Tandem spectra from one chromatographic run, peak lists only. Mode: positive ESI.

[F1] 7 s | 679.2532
> 391.088 [3]
> 367.142 [4]
> 366.139 [21]
> 365.136 [100]
> 338.107 [13]
> 337.104 [51]

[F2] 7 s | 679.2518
> 367.142 [3]
> 366.138 [22]
> 365.136 [100]
> 338.107 [13]
> 337.104 [55]

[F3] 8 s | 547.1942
> 339.109 [3]
> 338.108 [21]
> 337.104 [100]
> 233.078 [11]

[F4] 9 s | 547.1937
> 339.108 [2]
> 338.107 [20]
> 337.104 [100]
> 234.085 [2]
> 233.078 [14]

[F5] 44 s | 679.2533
> 367.143 [4]
> 366.141 [19]
> 365.137 [100]
> 365.071 [2]
> 338.109 [12]
> 337.106 [59]

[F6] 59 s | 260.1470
> 235.086 [10]
> 217.076 [45]
> 199.065 [18]
> 181.054 [8]
> 180.091 [58]
> 171.086 [100]
> 162.082 [14]
> 151.070 [8]
> 145.018 [5]
> 144.063 [13]
> 143.107 [5]
> 127.053 [11]
> 125.097 [11]
> 118.047 [20]

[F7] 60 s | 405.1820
> 341.166 [5]
> 264.087 [4]
> 263.081 [38]
> 246.073 [9]
> 245.071 [67]
> 236.090 [4]
> 235.086 [32]
> 227.060 [9]
> 218.078 [9]
> 217.075 [100]
> 200.067 [3]
> 199.065 [36]
> 181.055 [6]
> 143.108 [3]

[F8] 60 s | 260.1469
> 218.080 [7]
> 217.075 [53]
> 199.065 [28]
> 180.092 [58]
> 173.049 [9]
> 171.087 [100]
> 162.081 [11]
> 151.070 [9]
> 144.062 [12]
> 143.107 [6]
> 127.052 [12]
> 125.095 [8]
> 118.047 [17]
> 107.086 [7]

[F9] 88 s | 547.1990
> 339.115 [3]
> 338.112 [22]
> 337.108 [100]
> 233.081 [14]

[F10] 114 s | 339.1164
> 337.108 [100]
> 215.025 [9]
> 163.076 [20]
> 149.061 [5]
> 105.035 [30]

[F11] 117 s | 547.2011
> 338.113 [20]
> 337.110 [100]
> 233.082 [13]

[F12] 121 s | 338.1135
> 338.115 [100]
> 285.070 [19]
> 197.017 [25]
> 179.005 [16]
> 163.078 [17]
> 105.036 [44]

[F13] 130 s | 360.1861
> 215.032 [4]
> 197.018 [5]
> 164.082 [11]
> 163.078 [100]
> 163.034 [5]
> 149.062 [6]
> 106.040 [9]
> 105.035 [72]

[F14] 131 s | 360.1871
> 203.061 [5]
> 185.085 [9]
> 181.048 [5]
> 164.079 [12]
> 163.078 [100]
> 149.065 [9]
> 106.040 [9]
> 105.036 [93]

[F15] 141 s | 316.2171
> 316.218 [4]
> 259.121 [3]
> 150.066 [10]
> 149.062 [100]
> 128.108 [2]
> 123.119 [6]
> 106.039 [5]
> 105.036 [34]
> 102.094 [20]

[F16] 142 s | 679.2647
> 367.151 [3]
> 366.147 [24]
> 365.143 [100]
> 338.113 [10]
> 337.110 [52]

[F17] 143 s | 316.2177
> 259.121 [3]
> 150.066 [13]
> 149.062 [100]
> 123.119 [5]
> 115.041 [2]
> 106.040 [3]
> 105.036 [39]
> 102.093 [16]

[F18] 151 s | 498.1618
> 337.111 [5]
> 251.132 [6]
> 227.097 [8]
> 209.084 [9]
> 197.085 [9]
> 194.061 [6]
> 186.088 [12]
> 185.085 [100]
> 170.060 [5]
> 154.064 [9]
> 153.057 [16]
> 133.051 [5]
> 115.041 [5]
> 97.031 [6]

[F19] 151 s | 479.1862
> 281.108 [25]
> 263.098 [37]
> 251.130 [59]
> 251.099 [28]
> 235.100 [19]
> 227.096 [57]
> 209.085 [100]
> 197.085 [75]
> 195.067 [22]
> 194.061 [54]
> 185.084 [93]
> 178.066 [21]
> 167.074 [63]
> 153.057 [23]

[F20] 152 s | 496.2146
> 337.113 [10]
> 283.158 [5]
> 267.062 [4]
> 251.130 [9]
> 227.097 [7]
> 209.084 [9]
> 197.084 [6]
> 194.059 [4]
> 186.090 [10]
> 185.085 [100]
> 170.062 [8]
> 154.064 [6]
> 153.058 [17]
> 97.031 [4]

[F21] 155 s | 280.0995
> 213.118 [21]
> 205.050 [6]
> 204.048 [65]
> 186.037 [16]
> 156.015 [52]
> 125.092 [9]
> 125.075 [4]
> 124.089 [100]
> 122.074 [8]
> 110.062 [5]
> 109.050 [5]
> 108.047 [55]
> 95.062 [5]
> 92.052 [35]

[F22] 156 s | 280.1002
> 213.118 [19]
> 205.051 [6]
> 204.048 [61]
> 186.037 [13]
> 156.015 [46]
> 125.092 [8]
> 124.090 [100]
> 122.074 [7]
> 110.062 [7]
> 109.050 [5]
> 108.047 [61]
> 95.062 [4]
> 93.057 [5]
> 92.052 [35]

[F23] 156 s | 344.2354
> 328.217 [12]
> 327.208 [10]
> 239.152 [5]
> 215.024 [3]
> 178.121 [3]
> 177.116 [20]
> 164.081 [10]
> 163.079 [92]
> 133.089 [64]
> 106.039 [10]
> 105.036 [100]
> 95.053 [3]
> 90.065 [3]
> 89.062 [79]

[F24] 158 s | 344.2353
> 328.217 [13]
> 301.086 [3]
> 243.059 [3]
> 211.145 [4]
> 185.053 [4]
> 177.115 [6]
> 164.083 [12]
> 163.079 [100]
> 133.088 [36]
> 106.040 [8]
> 105.036 [92]
> 90.065 [5]
> 89.062 [30]
> 87.045 [3]

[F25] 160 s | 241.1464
> 241.146 [29]
> 225.048 [5]
> 217.080 [11]
> 215.031 [10]
> 197.056 [5]
> 163.079 [9]
> 149.097 [6]
> 127.060 [6]
> 126.057 [100]
> 111.034 [5]
> 106.039 [4]
> 105.036 [45]
> 95.051 [6]

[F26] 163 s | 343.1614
> 328.218 [9]
> 299.120 [2]
> 285.076 [4]
> 270.175 [3]
> 225.092 [2]
> 164.082 [10]
> 163.078 [100]
> 149.102 [3]
> 123.085 [3]
> 106.039 [10]
> 105.036 [92]
> 95.052 [3]
> 77.043 [3]

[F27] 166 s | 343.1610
> 328.225 [5]
> 281.108 [5]
> 217.079 [2]
> 217.043 [3]
> 211.080 [4]
> 203.039 [2]
> 201.053 [2]
> 164.084 [11]
> 163.079 [100]
> 149.062 [3]
> 143.004 [3]
> 106.039 [5]
> 105.036 [95]
> 77.039 [2]

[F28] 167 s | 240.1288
> 240.129 [36]
> 215.025 [5]
> 170.101 [5]
> 163.079 [6]
> 149.094 [5]
> 135.085 [4]
> 126.058 [100]
> 124.081 [7]
> 111.035 [8]
> 109.067 [4]
> 105.073 [5]
> 105.037 [43]
> 99.047 [6]
> 95.052 [6]

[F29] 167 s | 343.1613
> 328.217 [2]
> 299.124 [3]
> 285.069 [3]
> 263.086 [2]
> 245.074 [2]
> 233.078 [3]
> 217.045 [3]
> 203.064 [3]
> 181.049 [3]
> 164.083 [11]
> 163.079 [98]
> 106.039 [7]
> 105.036 [100]
> 95.051 [4]

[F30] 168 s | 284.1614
> 284.162 [39]
> 265.148 [100]
> 243.037 [11]
> 215.065 [15]
> 215.025 [33]
> 197.016 [22]
> 195.114 [10]
> 179.005 [17]
> 167.076 [28]
> 154.068 [11]
> 151.076 [10]
> 105.070 [14]
> 105.035 [14]
> 84.961 [14]

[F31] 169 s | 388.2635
> 372.245 [3]
> 371.238 [11]
> 327.206 [4]
> 233.077 [4]
> 221.146 [4]
> 215.028 [5]
> 177.115 [40]
> 149.064 [6]
> 134.093 [9]
> 133.089 [81]
> 107.074 [4]
> 105.036 [4]
> 90.067 [4]
> 89.062 [100]

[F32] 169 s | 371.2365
> 267.054 [5]
> 245.075 [5]
> 227.068 [12]
> 215.027 [10]
> 207.103 [5]
> 205.045 [5]
> 197.017 [8]
> 181.055 [4]
> 177.121 [11]
> 149.063 [15]
> 133.090 [70]
> 105.038 [7]
> 90.065 [7]
> 89.063 [100]

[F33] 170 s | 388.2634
> 371.242 [13]
> 215.028 [3]
> 205.092 [3]
> 197.020 [5]
> 178.123 [3]
> 177.117 [20]
> 167.049 [4]
> 149.102 [4]
> 134.093 [3]
> 133.089 [73]
> 106.040 [3]
> 105.037 [3]
> 89.062 [100]
> 87.046 [4]

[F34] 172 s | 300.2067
> 245.154 [26]
> 227.142 [15]
> 216.127 [77]
> 202.112 [100]
> 159.069 [70]
> 145.053 [63]
> 143.098 [73]
> 123.119 [34]
> 115.042 [20]
> 102.094 [25]
> 99.047 [41]
> 85.067 [13]
> 84.084 [18]
> 81.072 [19]

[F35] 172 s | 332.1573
> 215.027 [3]
> 150.066 [10]
> 149.063 [100]
> 116.110 [7]
> 106.039 [3]
> 105.036 [24]

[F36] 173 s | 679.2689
> 367.147 [2]
> 366.149 [19]
> 365.145 [100]
> 338.116 [10]
> 337.113 [52]

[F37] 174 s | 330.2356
> 330.235 [3]
> 283.131 [2]
> 150.068 [5]
> 149.063 [100]
> 123.119 [4]
> 116.110 [15]
> 115.042 [3]
> 105.036 [25]

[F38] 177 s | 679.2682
> 367.151 [5]
> 366.148 [21]
> 365.145 [100]
> 338.117 [10]
> 337.113 [54]

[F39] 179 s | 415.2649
> 259.090 [6]
> 249.068 [15]
> 247.031 [10]
> 241.109 [6]
> 241.082 [7]
> 239.132 [23]
> 233.090 [9]
> 231.059 [12]
> 202.112 [12]
> 177.117 [15]
> 149.063 [7]
> 133.089 [76]
> 89.062 [100]
> 87.047 [7]

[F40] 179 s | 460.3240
> 458.197 [15]
> 440.184 [16]
> 415.268 [13]
> 305.099 [100]
> 287.088 [32]
> 251.095 [13]
> 249.071 [100]
> 247.092 [25]
> 231.061 [65]
> 229.081 [19]
> 213.048 [13]
> 177.116 [16]
> 133.089 [45]
> 89.062 [18]

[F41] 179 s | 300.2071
> 249.070 [62]
> 231.059 [82]
> 216.128 [37]
> 215.029 [16]
> 213.050 [39]
> 203.116 [16]
> 202.113 [99]
> 159.068 [32]
> 145.054 [40]
> 123.119 [50]
> 105.037 [21]
> 102.094 [100]
> 99.047 [23]
> 84.084 [20]

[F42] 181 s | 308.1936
> 308.193 [100]
> 249.072 [5]
> 231.060 [5]
> 223.156 [8]
> 222.153 [58]
> 205.149 [9]
> 204.143 [78]
> 197.012 [4]
> 176.147 [5]
> 152.063 [5]
> 107.088 [4]
> 106.067 [13]
> 105.037 [6]
> 87.046 [11]

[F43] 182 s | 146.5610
> 105.038 [100]
> 95.052 [27]
> 77.041 [23]

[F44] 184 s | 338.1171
> 338.117 [100]
> 285.069 [18]
> 237.166 [17]
> 235.090 [45]
> 217.076 [31]
> 215.069 [18]
> 215.028 [23]
> 105.037 [49]

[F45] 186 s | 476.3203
> 460.298 [5]
> 459.294 [16]
> 268.166 [3]
> 267.164 [6]
> 239.154 [4]
> 233.084 [4]
> 221.144 [6]
> 178.120 [3]
> 177.117 [43]
> 134.093 [8]
> 133.089 [100]
> 90.068 [3]
> 89.062 [63]
> 87.046 [5]

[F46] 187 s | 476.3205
> 460.298 [4]
> 459.295 [11]
> 269.175 [3]
> 267.161 [7]
> 265.147 [4]
> 233.084 [4]
> 221.140 [5]
> 177.117 [30]
> 134.093 [8]
> 133.090 [100]
> 107.072 [4]
> 90.066 [4]
> 89.062 [84]
> 87.047 [8]

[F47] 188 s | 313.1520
> 251.114 [9]
> 226.101 [10]
> 225.097 [69]
> 150.068 [5]
> 149.064 [100]
> 135.048 [10]
> 132.060 [3]
> 131.053 [3]
> 119.052 [5]
> 116.064 [2]
> 107.052 [7]
> 105.036 [34]
> 103.058 [2]
> 91.057 [6]

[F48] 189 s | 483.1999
> 481.279 [100]
> 281.143 [5]
> 267.163 [14]
> 265.111 [5]
> 261.115 [7]
> 259.089 [5]
> 247.067 [5]
> 225.102 [5]
> 207.106 [9]
> 205.091 [20]
> 181.055 [8]
> 151.046 [7]
> 149.063 [7]
> 105.037 [5]

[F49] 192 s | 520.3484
> 518.241 [5]
> 517.242 [6]
> 504.323 [5]
> 503.320 [19]
> 337.118 [17]
> 291.129 [4]
> 281.141 [4]
> 267.163 [9]
> 221.143 [7]
> 177.117 [51]
> 134.092 [5]
> 133.089 [100]
> 90.066 [5]
> 89.062 [68]

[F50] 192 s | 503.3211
> 291.129 [8]
> 285.076 [5]
> 267.161 [12]
> 265.147 [7]
> 265.090 [4]
> 261.117 [11]
> 178.120 [4]
> 177.118 [26]
> 134.092 [5]
> 133.090 [100]
> 131.075 [5]
> 105.037 [4]
> 89.062 [97]
> 87.047 [7]

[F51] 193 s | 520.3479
> 517.236 [5]
> 504.329 [6]
> 503.321 [12]
> 459.292 [5]
> 337.113 [11]
> 279.128 [5]
> 265.148 [7]
> 177.117 [40]
> 175.101 [5]
> 134.094 [6]
> 133.090 [100]
> 90.068 [6]
> 89.063 [79]
> 87.047 [5]

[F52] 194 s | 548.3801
> 407.067 [2]
> 339.119 [3]
> 338.118 [21]
> 337.114 [100]
> 323.149 [2]
> 307.159 [10]
> 289.148 [2]
> 275.086 [3]
> 267.166 [2]
> 265.148 [4]
> 251.132 [2]
> 234.091 [2]
> 233.084 [16]
> 181.055 [3]

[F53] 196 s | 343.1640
> 341.205 [13]
> 247.092 [4]
> 229.081 [3]
> 182.057 [6]
> 181.055 [41]
> 164.084 [8]
> 163.080 [95]
> 153.061 [3]
> 149.064 [4]
> 140.050 [4]
> 123.047 [3]
> 106.040 [3]
> 105.037 [100]
> 95.052 [4]

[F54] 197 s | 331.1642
> 285.121 [5]
> 255.108 [7]
> 253.130 [7]
> 253.092 [8]
> 227.114 [9]
> 225.095 [5]
> 221.102 [5]
> 211.082 [7]
> 195.087 [6]
> 151.080 [11]
> 150.068 [9]
> 149.064 [100]
> 137.064 [20]
> 105.036 [23]

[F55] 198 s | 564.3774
> 564.377 [4]
> 548.355 [6]
> 547.348 [22]
> 338.119 [5]
> 337.115 [16]
> 307.162 [6]
> 249.122 [5]
> 221.146 [9]
> 177.118 [47]
> 175.101 [5]
> 134.094 [9]
> 133.090 [100]
> 131.075 [7]
> 89.063 [63]

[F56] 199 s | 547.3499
> 545.283 [6]
> 338.119 [21]
> 337.115 [100]
> 319.117 [16]
> 307.160 [15]
> 293.148 [6]
> 267.164 [10]
> 265.149 [5]
> 263.094 [5]
> 233.086 [13]
> 177.117 [15]
> 134.094 [6]
> 133.090 [46]
> 89.063 [38]

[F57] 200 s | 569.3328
> 569.333 [100]
> 361.176 [3]
> 337.113 [3]
> 329.136 [8]
> 325.209 [2]
> 325.170 [2]
> 323.155 [6]
> 321.141 [2]
> 307.156 [2]
> 301.141 [8]
> 268.168 [3]
> 267.165 [12]
> 249.121 [4]
> 219.107 [3]

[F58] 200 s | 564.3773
> 339.119 [21]
> 337.117 [68]
> 323.156 [21]
> 321.140 [32]
> 321.107 [18]
> 319.147 [18]
> 319.109 [58]
> 301.141 [85]
> 287.122 [15]
> 267.163 [100]
> 251.133 [15]
> 177.117 [16]
> 133.089 [29]
> 89.062 [23]

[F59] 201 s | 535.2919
> 337.114 [22]
> 303.097 [27]
> 293.147 [66]
> 291.129 [16]
> 275.135 [29]
> 267.165 [73]
> 247.141 [22]
> 211.175 [100]
> 193.165 [47]
> 181.054 [22]
> 175.153 [32]
> 151.042 [19]
> 135.121 [39]
> 109.105 [23]

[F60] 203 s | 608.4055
> 608.403 [7]
> 592.385 [6]
> 591.379 [19]
> 365.149 [14]
> 268.169 [13]
> 267.165 [100]
> 265.173 [4]
> 221.144 [8]
> 177.118 [35]
> 175.103 [4]
> 134.093 [6]
> 133.090 [75]
> 89.063 [40]
> 87.046 [5]

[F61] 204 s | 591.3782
> 351.191 [7]
> 349.173 [8]
> 346.130 [12]
> 337.116 [7]
> 301.140 [13]
> 275.099 [12]
> 267.164 [28]
> 177.118 [38]
> 175.103 [5]
> 134.095 [12]
> 133.090 [100]
> 131.075 [6]
> 89.063 [71]
> 87.047 [9]

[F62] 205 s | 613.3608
> 613.361 [100]
> 369.236 [2]
> 367.219 [2]
> 367.181 [2]
> 366.150 [2]
> 320.120 [2]
> 319.116 [8]
> 301.142 [2]
> 301.106 [3]
> 285.142 [2]
> 269.172 [1]
> 268.169 [6]
> 267.165 [15]
> 263.089 [3]

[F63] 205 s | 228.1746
> 151.116 [100]
> 133.106 [51]
> 125.100 [34]
> 123.084 [58]
> 121.103 [22]
> 109.105 [64]
> 107.088 [40]
> 105.073 [36]
> 97.068 [25]
> 95.089 [28]
> 95.053 [19]
> 93.072 [25]
> 91.058 [23]
> 85.068 [20]

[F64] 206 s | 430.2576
> 430.258 [9]
> 301.139 [6]
> 247.090 [4]
> 242.146 [5]
> 217.133 [9]
> 216.130 [100]
> 176.097 [3]
> 159.070 [30]
> 123.121 [17]
> 115.042 [14]
> 102.095 [7]
> 99.047 [7]
> 84.083 [3]
> 81.073 [5]

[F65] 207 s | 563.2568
> 563.255 [7]
> 338.122 [10]
> 337.115 [47]
> 321.138 [11]
> 320.121 [13]
> 319.115 [100]
> 301.104 [30]
> 267.163 [18]
> 263.089 [20]
> 253.149 [10]
> 248.106 [14]
> 247.101 [68]
> 245.074 [13]
> 149.064 [7]

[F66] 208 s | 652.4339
> 652.433 [4]
> 635.406 [6]
> 339.120 [3]
> 338.119 [19]
> 337.115 [100]
> 307.162 [3]
> 221.144 [2]
> 177.117 [12]
> 134.093 [2]
> 133.090 [25]
> 89.063 [15]

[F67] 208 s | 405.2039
> 405.203 [6]
> 233.082 [6]
> 193.093 [11]
> 191.074 [5]
> 179.075 [5]
> 168.080 [8]
> 167.075 [100]
> 163.079 [16]
> 161.069 [4]
> 149.065 [10]
> 133.067 [5]
> 131.054 [6]
> 107.052 [5]
> 105.037 [17]

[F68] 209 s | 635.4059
> 365.148 [10]
> 351.187 [12]
> 337.175 [7]
> 337.114 [32]
> 323.156 [22]
> 322.141 [9]
> 321.141 [51]
> 307.159 [15]
> 293.143 [11]
> 291.128 [15]
> 177.117 [35]
> 134.093 [7]
> 133.089 [100]
> 89.063 [66]

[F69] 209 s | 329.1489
> 293.127 [28]
> 267.111 [15]
> 243.073 [13]
> 242.097 [11]
> 241.094 [73]
> 237.099 [35]
> 225.062 [50]
> 223.083 [9]
> 219.088 [9]
> 211.081 [14]
> 199.081 [9]
> 151.044 [9]
> 149.065 [100]
> 105.038 [24]

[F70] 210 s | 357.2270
> 324.226 [10]
> 250.162 [12]
> 217.135 [9]
> 216.130 [100]
> 202.114 [69]
> 163.081 [28]
> 159.070 [59]
> 145.053 [31]
> 143.099 [43]
> 123.121 [32]
> 115.043 [20]
> 105.037 [18]
> 102.095 [16]
> 99.048 [17]

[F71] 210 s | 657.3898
> 657.390 [100]
> 471.241 [6]
> 470.234 [2]
> 469.226 [14]
> 467.208 [2]
> 353.205 [2]
> 341.210 [3]
> 339.122 [3]
> 338.118 [4]
> 337.115 [4]
> 311.137 [2]
> 267.170 [2]
> 263.090 [3]
> 181.057 [2]

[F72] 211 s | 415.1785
> 415.178 [7]
> 281.101 [7]
> 264.092 [10]
> 263.089 [100]
> 246.081 [9]
> 245.078 [85]
> 228.070 [3]
> 227.067 [27]
> 217.093 [4]
> 209.055 [6]
> 205.093 [4]
> 189.050 [4]
> 173.065 [4]
> 167.076 [3]

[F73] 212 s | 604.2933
> 433.189 [5]
> 417.183 [4]
> 416.182 [21]
> 415.178 [100]
> 281.100 [4]
> 264.093 [6]
> 263.089 [58]
> 246.081 [2]
> 245.078 [25]
> 227.067 [7]
> 181.056 [3]

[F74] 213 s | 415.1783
> 415.178 [6]
> 281.099 [6]
> 265.094 [3]
> 264.092 [11]
> 263.088 [100]
> 246.081 [10]
> 245.078 [89]
> 228.070 [4]
> 227.066 [27]
> 209.056 [6]
> 189.049 [4]
> 173.065 [2]

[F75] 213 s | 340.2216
> 338.206 [8]
> 338.117 [23]
> 267.165 [20]
> 263.090 [12]
> 245.077 [17]
> 181.088 [7]
> 181.055 [19]
> 163.080 [71]
> 133.090 [6]
> 119.090 [6]
> 106.042 [7]
> 105.037 [100]
> 89.063 [15]
> 80.053 [6]

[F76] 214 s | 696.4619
> 696.465 [27]
> 679.434 [24]
> 541.199 [11]
> 511.240 [17]
> 509.227 [19]
> 395.215 [29]
> 383.213 [12]
> 381.204 [13]
> 379.188 [13]
> 263.087 [16]
> 177.118 [63]
> 133.091 [100]
> 89.063 [64]
> 87.047 [14]

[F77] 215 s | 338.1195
> 338.121 [100]
> 320.208 [26]
> 245.075 [24]
> 215.033 [35]
> 199.080 [25]
> 133.036 [23]
> 105.034 [40]

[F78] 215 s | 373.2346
> 211.175 [73]
> 193.165 [83]
> 175.155 [52]
> 151.153 [37]
> 151.118 [15]
> 149.137 [12]
> 149.064 [16]
> 137.101 [29]
> 135.121 [100]
> 133.105 [20]
> 123.122 [11]
> 121.104 [11]
> 109.104 [72]
> 95.088 [18]

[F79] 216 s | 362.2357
> 215.030 [7]
> 211.077 [8]
> 164.081 [8]
> 163.081 [100]
> 137.065 [11]
> 134.094 [7]
> 133.089 [37]
> 107.052 [21]
> 105.037 [82]
> 102.071 [19]
> 95.054 [9]
> 89.063 [64]
> 80.057 [15]
> 73.033 [18]

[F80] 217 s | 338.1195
> 338.116 [100]
> 336.231 [44]
> 336.201 [34]
> 335.193 [34]
> 325.084 [33]
> 249.155 [47]
> 211.083 [92]
> 182.050 [33]
> 173.042 [74]
> 167.077 [31]
> 159.044 [45]
> 152.037 [57]
> 131.090 [33]
> 107.053 [43]

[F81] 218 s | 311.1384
> 309.181 [6]
> 295.213 [8]
> 267.179 [18]
> 253.095 [8]
> 251.115 [8]
> 249.166 [5]
> 225.098 [22]
> 212.085 [13]
> 211.082 [100]
> 183.085 [21]
> 155.090 [9]
> 149.064 [87]
> 125.065 [5]
> 105.037 [36]

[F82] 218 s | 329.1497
> 257.110 [3]
> 253.094 [9]
> 251.116 [8]
> 233.106 [3]
> 225.099 [13]
> 212.084 [16]
> 211.083 [100]
> 209.105 [3]
> 184.091 [4]
> 183.085 [7]
> 165.076 [4]
> 155.092 [4]
> 149.065 [58]
> 105.037 [14]

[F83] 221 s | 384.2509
> 371.093 [16]
> 285.075 [80]
> 282.094 [100]
> 281.127 [11]
> 267.064 [50]
> 230.079 [18]
> 215.030 [58]
> 197.019 [48]
> 185.092 [13]
> 179.007 [16]
> 149.065 [67]
> 105.037 [94]
> 89.064 [12]
> 73.032 [14]

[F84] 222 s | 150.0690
> 106.043 [8]
> 105.039 [100]
> 96.057 [2]
> 95.053 [30]
> 77.043 [24]

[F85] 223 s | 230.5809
> 216.034 [9]
> 215.031 [100]
> 198.024 [6]
> 197.020 [65]
> 179.009 [40]
> 163.035 [9]
> 160.998 [17]
> 150.068 [6]
> 149.066 [40]
> 119.006 [4]
> 106.042 [9]
> 105.038 [98]
> 95.053 [13]
> 77.043 [8]

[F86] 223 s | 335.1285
> 285.076 [51]
> 267.065 [36]
> 230.079 [100]
> 225.073 [10]
> 215.031 [59]
> 207.062 [15]
> 197.020 [38]
> 181.045 [15]
> 179.009 [22]
> 163.034 [20]
> 160.997 [10]
> 149.066 [20]
> 145.023 [9]
> 105.038 [90]

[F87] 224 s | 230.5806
> 216.034 [8]
> 215.031 [96]
> 198.023 [5]
> 197.020 [65]
> 181.046 [5]
> 179.008 [38]
> 163.034 [7]
> 160.998 [18]
> 150.069 [6]
> 149.065 [37]
> 106.041 [8]
> 105.038 [100]
> 95.053 [14]
> 77.042 [9]

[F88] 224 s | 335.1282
> 285.076 [54]
> 267.064 [38]
> 230.079 [100]
> 225.073 [12]
> 215.031 [65]
> 207.062 [15]
> 197.020 [43]
> 181.045 [16]
> 179.008 [22]
> 163.034 [23]
> 160.997 [10]
> 149.065 [25]
> 106.041 [8]
> 105.038 [100]

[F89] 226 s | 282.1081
> 267.065 [21]
> 226.102 [55]
> 225.098 [30]
> 215.031 [100]
> 212.087 [54]
> 211.083 [55]
> 197.020 [56]
> 179.009 [34]
> 160.997 [18]
> 133.067 [24]
> 132.060 [36]
> 108.057 [17]
> 107.053 [19]
> 105.038 [76]

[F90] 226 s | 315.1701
> 279.148 [11]
> 237.100 [13]
> 225.099 [11]
> 212.087 [7]
> 211.083 [42]
> 199.082 [13]
> 150.069 [10]
> 149.065 [100]
> 133.069 [16]
> 132.062 [11]
> 131.054 [9]
> 107.053 [8]
> 105.038 [36]
> 103.058 [4]

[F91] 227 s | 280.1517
> 237.099 [31]
> 226.102 [21]
> 225.099 [100]
> 215.030 [27]
> 212.086 [16]
> 211.083 [94]
> 199.082 [19]
> 197.020 [23]
> 132.062 [29]
> 131.055 [22]
> 116.066 [11]
> 107.053 [30]
> 105.038 [26]
> 103.058 [14]

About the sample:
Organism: Homo sapiens
Instrument: maXis
Preparation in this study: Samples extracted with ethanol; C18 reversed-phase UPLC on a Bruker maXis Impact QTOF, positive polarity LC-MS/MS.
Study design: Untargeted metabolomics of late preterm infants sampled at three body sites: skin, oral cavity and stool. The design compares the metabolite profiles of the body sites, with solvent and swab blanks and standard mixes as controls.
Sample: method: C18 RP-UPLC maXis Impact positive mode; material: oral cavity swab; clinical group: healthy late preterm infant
